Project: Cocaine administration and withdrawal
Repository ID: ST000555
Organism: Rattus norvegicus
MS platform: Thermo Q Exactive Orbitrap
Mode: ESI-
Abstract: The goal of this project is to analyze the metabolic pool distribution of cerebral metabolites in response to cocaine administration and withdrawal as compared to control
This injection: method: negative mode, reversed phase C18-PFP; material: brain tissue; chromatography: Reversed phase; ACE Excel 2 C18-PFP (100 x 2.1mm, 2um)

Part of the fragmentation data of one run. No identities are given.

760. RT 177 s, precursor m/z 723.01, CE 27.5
270.03,22; 270.98,8; 294.08,2; 312.05,12; 313.19,3; 360.05,100; 361.02,44; 362.13,9

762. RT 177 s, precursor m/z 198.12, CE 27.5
180.95,100; 182.02,6

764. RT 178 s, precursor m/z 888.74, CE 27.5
737.17,53; 737.98,9; 745.71,5; 746.67,3; 777.19,16; 777.96,4; 786.12,52; 787.13,11; 861.99,2; 870.72,100
871.57,28; 879.22,9

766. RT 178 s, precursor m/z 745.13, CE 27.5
270.07,4; 272.17,2; 292.08,3; 294.07,3; 360.04,4; 384.11,8; 421.21,3; 456.18,3; 486.10,6; 492.30,2
493.10,6; 546.15,4; 563.14,2; 564.21,5; 565.26,13; 581.08,4; 582.09,16; 583.23,42; 653.13,8; 654.16,41
655.11,100

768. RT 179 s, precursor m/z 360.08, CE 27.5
198.09,22; 269.96,100; 282.09,2; 300.02,6; 312.04,36; 324.01,6; 341.94,6

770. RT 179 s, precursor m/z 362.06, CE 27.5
197.97,6; 199.04,8; 200.13,27; 269.96,18; 271.11,62; 272.02,100; 284.13,3; 301.06,4; 302.07,6; 312.49,3
313.20,29; 314.05,43; 324.96,4; 326.02,9; 342.91,7; 344.05,8

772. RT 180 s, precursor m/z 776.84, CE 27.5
644.01,4; 666.01,100

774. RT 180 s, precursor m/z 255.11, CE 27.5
211.21,4; 212.05,32; 213.11,5; 240.06,100; 241.05,13; 255.12,9

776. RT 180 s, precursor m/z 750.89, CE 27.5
255.10,37; 375.20,100

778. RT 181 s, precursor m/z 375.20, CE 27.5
241.07,3; 255.11,100; 256.13,2

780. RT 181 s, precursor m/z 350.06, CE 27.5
306.07,100

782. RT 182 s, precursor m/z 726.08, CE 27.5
235.03,3; 251.14,4; 255.22,5; 263.10,7; 279.06,2; 306.08,61; 349.99,100; 375.23,11

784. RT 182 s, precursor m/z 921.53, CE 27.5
625.41,2; 787.70,15; 788.67,3; 800.40,3; 809.40,86; 810.05,92; 811.02,9; 818.52,3; 875.25,4; 881.04,5
889.90,83; 890.63,100; 891.60,8; 896.82,11; 897.57,16; 899.00,25; 900.14,4; 902.58,5; 903.37,39; 904.25,31
912.02,63; 913.11,2

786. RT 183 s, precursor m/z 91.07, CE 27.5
58.96,7; 70.96,10; 88.89,4; 90.92,100

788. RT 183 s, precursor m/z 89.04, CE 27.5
88.11,6; 88.89,100

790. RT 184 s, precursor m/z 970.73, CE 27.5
349.20,6; 737.24,26; 738.04,7; 745.89,5; 746.60,3; 777.21,9; 778.09,3; 786.09,35; 786.99,7; 939.38,2
952.19,100; 953.06,42; 954.08,4; 961.09,11

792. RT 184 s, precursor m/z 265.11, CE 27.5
152.03,3; 194.03,100; 195.04,7; 205.96,9; 222.99,3; 237.05,2

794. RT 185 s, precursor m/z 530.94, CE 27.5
265.14,100

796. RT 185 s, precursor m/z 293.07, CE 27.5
249.06,100; 250.00,8

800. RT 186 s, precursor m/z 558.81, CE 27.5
293.04,100

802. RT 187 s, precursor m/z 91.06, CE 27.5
59.03,7; 70.96,8; 88.86,4; 91.01,100

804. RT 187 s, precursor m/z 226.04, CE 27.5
125.01,3; 180.93,100; 182.00,37; 183.00,3

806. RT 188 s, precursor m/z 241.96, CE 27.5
224.95,100

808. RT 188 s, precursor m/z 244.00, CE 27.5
226.87,100

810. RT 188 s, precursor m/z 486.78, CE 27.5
225.02,7; 226.93,5; 241.89,100; 242.96,13; 244.00,90

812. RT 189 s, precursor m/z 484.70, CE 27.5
225.00,4; 242.06,100

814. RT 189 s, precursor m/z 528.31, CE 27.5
244.05,2; 300.19,5; 334.17,28; 335.18,4; 358.32,2; 366.19,100; 367.15,15; 390.05,3; 508.86,7; 510.12,5
511.04,2

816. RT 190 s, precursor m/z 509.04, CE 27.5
224.96,20; 226.03,5; 226.96,19; 241.91,100; 243.05,21; 243.98,90; 245.06,9; 263.16,3; 265.04,6

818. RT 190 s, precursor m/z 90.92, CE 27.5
59.00,8; 70.94,9; 89.01,5; 90.89,100

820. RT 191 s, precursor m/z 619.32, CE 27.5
208.12,19; 210.99,18; 226.15,21; 243.86,2; 264.27,9; 351.29,3; 365.23,6; 374.99,5; 376.98,3; 409.47,13
410.26,2; 465.30,2; 574.26,2; 575.42,100; 576.41,37; 588.36,4; 600.15,8; 601.36,10; 602.23,2; 604.85,4

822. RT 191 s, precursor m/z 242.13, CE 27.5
223.01,3; 224.90,100; 225.94,9

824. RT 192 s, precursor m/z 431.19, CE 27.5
243.07,3; 273.23,7; 275.16,18; 276.33,4; 287.28,2; 305.28,17; 306.25,3; 317.16,4; 319.14,73; 320.19,19
336.15,2; 349.14,49; 350.13,15; 351.19,100; 352.23,17; 387.16,4; 388.12,4; 412.18,4; 413.32,4; 414.13,3

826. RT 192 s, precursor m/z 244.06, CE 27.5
199.02,3; 201.14,2; 225.06,8; 225.94,12; 226.94,100; 227.99,12

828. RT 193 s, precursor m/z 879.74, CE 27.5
763.30,12; 764.15,9; 767.91,7; 768.94,7; 772.25,100; 773.09,17; 789.02,22; 789.95,6; 797.33,19; 798.11,38
798.92,14; 806.46,9; 813.79,8; 819.48,6; 821.26,15; 853.48,7; 857.11,6; 861.73,72; 862.60,43; 863.42,9
870.55,55; 871.61,6

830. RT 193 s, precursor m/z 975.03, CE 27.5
862.73,6; 885.92,7; 887.61,7; 907.41,5; 908.42,5; 915.87,7; 930.47,22; 931.34,25; 937.66,19; 938.74,8
943.57,82; 944.47,20; 952.33,58; 952.96,100; 953.79,60; 956.22,12; 956.99,17; 957.91,5; 959.41,13; 960.05,18
960.74,12; 965.02,6

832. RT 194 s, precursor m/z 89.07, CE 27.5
88.28,10; 89.02,100

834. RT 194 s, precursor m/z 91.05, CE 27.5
58.97,5; 71.01,7; 88.89,3; 90.93,100

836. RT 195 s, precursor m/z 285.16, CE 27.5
109.01,5; 130.92,100; 132.03,7; 173.25,6; 194.08,11; 197.11,62; 198.16,6; 210.14,53; 211.30,11; 221.55,9
222.21,14; 223.12,7; 239.30,9; 240.01,28; 241.13,83; 241.94,10; 252.81,8; 254.61,10; 266.06,32; 267.25,16
267.97,6; 270.20,6

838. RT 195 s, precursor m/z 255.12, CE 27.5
157.27,8; 181.08,28; 182.92,100; 191.99,66; 193.16,14; 194.10,9; 198.07,7; 207.74,7; 210.87,63; 212.14,9
221.95,53; 222.77,8; 223.77,9; 225.02,8; 226.05,19; 229.12,8; 236.51,60; 237.30,19; 238.05,21; 240.05,19
241.13,33; 255.24,76

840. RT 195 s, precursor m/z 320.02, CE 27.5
256.04,16; 275.12,4; 276.05,25; 277.07,9; 287.43,11; 288.04,100; 301.83,3

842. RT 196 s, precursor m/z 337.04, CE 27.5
293.07,100; 294.18,4

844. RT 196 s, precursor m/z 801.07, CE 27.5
680.98,3; 690.07,100; 690.88,17; 771.99,5; 782.79,3; 791.10,3

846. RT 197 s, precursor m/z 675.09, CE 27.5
277.04,9; 278.07,5; 293.08,34; 294.09,4; 337.10,100; 338.17,12

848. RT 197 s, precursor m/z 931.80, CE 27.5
664.44,3; 725.76,3; 739.41,3; 740.29,3; 748.02,5; 748.81,5; 820.80,3; 878.29,2; 887.31,4; 891.76,5
892.96,4; 900.71,100; 901.67,30; 905.08,4; 908.29,3; 909.79,22; 910.59,4; 912.52,3; 913.75,51; 914.57,25
915.51,3; 922.57,13

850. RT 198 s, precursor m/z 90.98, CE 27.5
59.03,7; 71.02,8; 88.94,5; 90.93,100

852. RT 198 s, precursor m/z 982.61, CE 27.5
666.10,16; 669.80,31; 678.19,19; 739.94,31; 818.89,19; 860.77,18; 892.46,21; 900.00,93; 901.38,17; 917.03,19
921.05,36; 936.48,99; 942.42,26; 944.31,100; 945.49,95; 956.97,37; 959.15,76; 960.47,67; 961.58,40; 963.30,34
964.10,16; 965.14,26

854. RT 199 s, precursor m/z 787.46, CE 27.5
736.95,4; 743.08,69; 743.87,9; 749.26,3; 761.37,2; 764.60,2; 765.32,2; 769.47,16; 770.15,17; 774.77,3
775.39,100; 776.14,15

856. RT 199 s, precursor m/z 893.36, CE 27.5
703.87,24; 781.20,20; 782.61,100; 783.29,45; 791.33,14; 795.96,9; 798.08,12; 803.44,11; 804.49,22; 829.98,9
838.01,56; 847.75,15; 848.45,19; 849.57,17; 850.25,10; 857.12,13; 860.89,30; 869.07,16; 870.25,23; 874.28,16
875.05,12; 876.02,31

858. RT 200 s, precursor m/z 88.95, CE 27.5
88.96,100

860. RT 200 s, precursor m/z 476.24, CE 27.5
194.00,3; 281.05,100; 282.05,8

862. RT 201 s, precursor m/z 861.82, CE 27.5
607.39,4; 641.46,5; 723.35,16; 724.31,10; 732.78,20; 740.02,6; 750.72,5; 763.27,31; 764.19,21; 772.53,100
773.26,26; 805.48,5; 809.21,6; 818.58,9; 831.10,19; 831.96,5; 839.83,11; 840.92,5; 843.77,27; 844.43,44
845.42,6; 852.73,23

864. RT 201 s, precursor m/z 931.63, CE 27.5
569.24,3; 739.61,6; 760.55,100; 761.42,24; 775.63,2; 792.04,3; 799.15,4; 820.45,63; 821.18,51; 841.14,3
863.04,12; 871.54,74; 872.37,25; 882.05,3; 883.06,4; 901.98,4; 905.37,5; 909.48,2; 912.09,3; 913.23,5
914.66,5; 920.93,4

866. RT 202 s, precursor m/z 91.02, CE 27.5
58.99,5; 71.05,7; 88.95,3; 90.88,100

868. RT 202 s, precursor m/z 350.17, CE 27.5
211.11,12; 245.13,21; 263.04,100

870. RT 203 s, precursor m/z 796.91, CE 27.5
709.55,2; 734.13,3; 746.46,3; 751.45,2; 752.41,52; 753.28,4; 772.97,2; 778.83,14; 779.81,5; 784.20,10
784.83,100; 785.80,7

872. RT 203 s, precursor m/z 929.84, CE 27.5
790.21,2; 799.17,2; 817.92,2; 818.81,3; 831.78,3; 840.93,4; 841.58,2; 862.89,24; 863.61,38; 864.47,3
872.02,3; 899.56,3; 903.19,15; 904.19,6; 908.35,2; 911.69,100; 912.57,58; 913.61,5

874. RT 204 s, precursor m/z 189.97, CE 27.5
146.85,100; 148.04,8; 175.04,16; 189.97,46

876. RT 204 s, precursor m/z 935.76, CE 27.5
539.23,85; 540.37,30; 557.33,8; 619.26,43; 620.33,15; 637.16,100; 638.30,32; 639.33,5; 660.47,4; 857.92,7
863.43,8; 891.28,5; 913.21,4; 915.93,11; 917.09,63; 918.14,24; 919.17,12; 920.40,4; 924.03,4; 924.98,5
926.12,100; 927.10,9

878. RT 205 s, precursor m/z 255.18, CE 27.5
123.97,4; 154.00,14; 155.09,4; 167.32,3; 182.98,3; 193.03,99; 194.16,9; 210.10,6; 211.10,3; 212.11,4
237.10,100; 238.20,19; 255.00,2

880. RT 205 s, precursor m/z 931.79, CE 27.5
739.60,9; 740.46,2; 758.35,2; 810.15,7; 819.12,2; 820.60,39; 821.49,10; 850.74,7; 858.72,3; 859.71,3
870.21,6; 886.75,3; 899.86,2; 908.19,5; 910.39,4; 911.83,3; 912.71,3; 914.21,100; 915.05,27; 921.85,2
922.90,8; 923.60,3

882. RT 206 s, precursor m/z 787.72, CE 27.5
728.39,8; 729.38,5; 765.48,2; 766.18,2; 769.48,8; 770.17,9; 778.57,100; 779.52,18

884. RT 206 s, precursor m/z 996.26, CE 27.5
872.88,3; 887.41,5; 936.18,4; 942.61,5; 948.11,3; 950.83,12; 951.47,11; 952.20,3; 956.93,15; 957.55,17
962.77,6; 963.82,5; 964.81,19; 965.83,51; 966.56,47; 972.22,100; 974.77,3; 977.50,9; 978.10,9; 978.74,8
981.13,61; 986.36,3

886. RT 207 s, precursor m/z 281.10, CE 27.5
219.06,3; 263.17,100
